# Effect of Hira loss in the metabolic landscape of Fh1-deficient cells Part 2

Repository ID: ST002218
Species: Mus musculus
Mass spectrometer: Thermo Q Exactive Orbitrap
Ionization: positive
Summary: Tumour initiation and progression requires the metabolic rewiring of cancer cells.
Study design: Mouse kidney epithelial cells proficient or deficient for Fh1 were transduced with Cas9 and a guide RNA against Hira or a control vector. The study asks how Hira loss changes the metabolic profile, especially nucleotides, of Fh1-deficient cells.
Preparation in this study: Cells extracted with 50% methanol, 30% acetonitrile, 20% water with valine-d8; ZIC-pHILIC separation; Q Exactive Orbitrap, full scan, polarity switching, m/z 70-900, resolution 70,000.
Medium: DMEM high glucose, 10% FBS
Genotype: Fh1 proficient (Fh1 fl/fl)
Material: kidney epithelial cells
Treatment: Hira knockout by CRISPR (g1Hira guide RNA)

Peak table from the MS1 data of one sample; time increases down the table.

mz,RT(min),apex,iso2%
88.076,6.93,5.5e5,-
98.983,6.93,4.4e5,-
208.170,6.93,1.1e5,-
372.232,6.93,9.7e4,-
95.060,6.95,2.4e5,-
190.050,6.95,1.0e5,-
656.252,6.99,1.8e5,-
405.200,7.01,1.2e5,-
146.081,7.03,1.1e6,-
134.081,7.03,1.1e6,-
88.076,7.03,5.6e5,-
298.097,7.03,3.0e5,-
342.202,7.03,1.9e5,-
212.112,7.03,1.3e5,-
276.196,7.05,4.3e5,-
123.055,7.05,3.0e5,-
332.185,7.05,2.5e5,-
382.200,7.05,1.8e5,-
155.154,7.05,1.4e5,-
147.076,7.05,1.4e5,-
109.076,7.05,1.1e5,-
521.336,7.05,9.9e4,-
423.183,7.07,1.0e6,-
244.129,7.07,3.0e5,-
100.112,7.07,1.5e5,-
486.280,7.07,1.1e5,-
322.154,7.07,1.0e5,-
151.032,7.07,9.7e4,-
241.154,7.09,6.5e5,-
401.195,7.09,2.2e5,-
212.123,7.09,1.0e5,-
114.091,7.11,1.1e6,-
425.177,7.11,9.9e4,-
198.185,7.14,1.2e5,-
212.013,7.14,1.1e5,-
229.155,7.14,1.0e5,-
264.124,7.14,1.0e5,-
315.158,7.16,6.8e5,-
212.127,7.16,2.8e5,-
503.123,7.16,1.5e5,-
